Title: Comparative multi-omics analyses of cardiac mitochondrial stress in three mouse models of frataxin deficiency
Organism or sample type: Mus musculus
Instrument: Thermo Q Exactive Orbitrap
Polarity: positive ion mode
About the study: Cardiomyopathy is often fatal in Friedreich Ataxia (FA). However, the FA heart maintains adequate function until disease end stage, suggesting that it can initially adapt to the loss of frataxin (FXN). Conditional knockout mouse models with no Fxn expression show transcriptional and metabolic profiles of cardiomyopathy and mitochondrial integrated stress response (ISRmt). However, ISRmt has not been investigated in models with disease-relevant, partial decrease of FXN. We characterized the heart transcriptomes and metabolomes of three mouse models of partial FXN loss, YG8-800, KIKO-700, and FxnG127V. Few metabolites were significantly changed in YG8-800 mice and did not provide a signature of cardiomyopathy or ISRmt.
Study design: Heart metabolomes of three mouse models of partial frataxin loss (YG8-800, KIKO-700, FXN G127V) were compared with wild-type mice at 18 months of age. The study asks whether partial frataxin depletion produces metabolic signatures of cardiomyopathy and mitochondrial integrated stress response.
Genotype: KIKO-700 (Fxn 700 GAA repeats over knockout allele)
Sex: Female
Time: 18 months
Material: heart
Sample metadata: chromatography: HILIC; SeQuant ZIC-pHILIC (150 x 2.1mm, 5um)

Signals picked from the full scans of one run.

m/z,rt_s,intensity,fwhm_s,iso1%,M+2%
152.057,799,4.1e5,17,5,-
132.077,800,3.4e6,13,-,-
136.062,805,2.3e6,13,-,-
278.064,807,6.0e5,18,7,-
283.019,807,5.7e5,17,7,-
261.037,808,7.7e5,16,7,-
123.055,815,2.9e6,162,-,-
162.113,820,2.7e6,5,8,1
204.123,821,4.0e6,5,10,-
118.086,821,2.4e6,177,-,-
83.060,821,2.3e6,9,-,-
229.155,821,1.5e6,5,12,-
160.133,821,5.8e5,7,-,-
357.250,823,3.2e6,26,18,2
179.129,823,1.4e6,12,18,-
112.087,826,4.7e5,59,-,-
83.060,828,2.5e6,13,-,-
635.142,828,8.4e5,17,-,-
189.160,829,8.7e6,17,9,-
613.160,830,5.3e6,14,25,10
136.062,830,2.3e6,31,-,-
132.077,832,2.4e7,8,4,-
204.123,832,1.4e6,8,8,-
147.077,832,1.4e6,10,4,-
126.022,832,9.9e5,5,-,-
229.155,832,5.3e5,8,-,-
222.055,832,4.9e5,274,10,-
122.081,833,4.7e6,57,-,-
136.062,841,2.1e6,17,-,-
667.084,852,9.6e5,15,21,8
191.139,854,4.4e5,17,8,-
291.082,860,4.0e5,15,12,-
136.062,861,2.0e6,8,-,-
181.029,866,8.2e5,7,-,-
132.077,868,3.0e6,11,-,-
122.081,868,2.9e6,5,-,-
136.062,868,2.0e6,9,-,-
118.086,869,2.0e6,11,-,-
338.031,873,1.9e6,17,8,4
360.013,874,3.7e5,19,8,5
122.081,877,3.1e6,123,-,-
132.077,877,2.9e6,38,-,-
118.086,877,2.2e6,123,-,-
136.062,881,2.2e6,9,-,-
181.029,882,8.2e5,13,-,-
161.129,888,1.3e6,22,7,-
181.029,889,9.7e5,9,-,-
136.062,892,2.0e6,5,-,-
136.062,899,1.8e6,7,-,-
171.149,899,1.2e6,186,-,-
181.029,900,1.0e6,16,7,-
246.181,905,4.8e6,24,12,1
136.062,912,1.8e6,19,-,-
464.082,919,1.7e6,16,16,3
181.029,928,9.6e5,51,-,-
189.135,942,5.5e5,22,7,-
147.113,947,1.1e7,19,0,1
130.086,947,2.1e6,19,6,-
136.062,949,1.8e6,28,-,-
148.116,949,7.4e5,20,2,-
175.119,954,5.4e5,4,-,-
175.119,960,3.3e6,5,-,-
136.062,969,1.8e6,20,-,-
123.055,977,2.7e6,35,-,-
114.091,977,9.1e5,381,-,-
175.119,978,1.3e7,18,6,-
181.028,978,1.0e6,30,-,-
165.051,978,6.1e5,283,-,-
197.101,978,5.5e5,24,-,-
181.029,993,9.7e5,55,-,-
123.055,995,2.6e6,7,-,-
123.055,1001,2.7e6,12,-,-
122.081,1001,2.4e6,12,-,-
118.086,1008,1.9e6,12,-,-
122.081,1015,2.5e6,14,-,-
118.086,1025,2.0e6,40,-,-
88.112,1025,4.6e5,608,-,-
102.128,1026,4.7e5,618,-,-
123.055,1030,2.6e6,8,-,-
123.055,1036,2.7e6,18,-,-
136.062,1037,1.7e6,14,-,-
113.107,1048,4.2e5,293,-,-
